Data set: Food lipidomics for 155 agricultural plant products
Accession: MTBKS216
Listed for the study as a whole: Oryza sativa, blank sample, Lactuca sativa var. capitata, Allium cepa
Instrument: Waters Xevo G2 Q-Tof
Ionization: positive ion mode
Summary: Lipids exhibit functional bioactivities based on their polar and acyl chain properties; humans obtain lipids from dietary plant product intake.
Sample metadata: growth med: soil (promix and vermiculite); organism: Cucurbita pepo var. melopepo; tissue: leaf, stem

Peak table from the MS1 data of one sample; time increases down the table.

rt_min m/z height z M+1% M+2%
10.41 667.715 5.2e2 - - -
10.41 975.691 4.7e2 - - -
10.41 392.292 4.2e2 - - -
10.41 960.919 4.1e2 - - -
10.41 850.844 3.5e2 - - -
10.42 167.034 6.5e2 - - -
10.42 976.707 4.6e2 - - -
10.42 710.463 4.1e2 - - -
10.42 892.530 3.8e2 - - -
10.42 953.910 3.4e2 - - -
10.42 899.871 3.3e2 - - -
10.42 924.888 9.0e2 - - -
10.42 912.847 8.4e2 1 76 -
10.42 978.701 5.0e2 - - -
10.42 693.444 4.3e2 - - -
10.42 169.134 4.1e2 - - -
10.43 922.874 6.2e2 - - -
10.43 923.876 6.1e2 - - -
10.43 929.858 4.2e2 - - -
10.43 954.873 3.4e2 - - -
10.44 872.576 7.6e2 1 36 -
10.44 649.689 7.3e2 - - -
10.44 968.899 5.4e2 - - -
10.44 913.873 5.2e2 - - -
10.44 710.474 4.7e2 - - -
10.44 953.878 6.9e2 - - -
10.44 715.434 3.2e2 - - -
10.45 1017.922 5.3e2 - - -
10.45 778.540 3.7e2 - - -
10.45 730.741 3.2e2 - - -
10.45 952.883 8.6e2 - - -
10.45 190.952 5.6e2 - - -
10.46 1016.928 5.0e2 - - -
10.46 710.442 4.6e2 - - -
10.46 784.757 3.7e2 1 66 -
10.47 953.904 4.8e2 - - -
10.47 917.879 5.7e2 - - -
10.47 1003.740 5.0e2 - - -
10.47 129.106 4.3e2 - - -
10.47 171.150 4.1e2 - - -
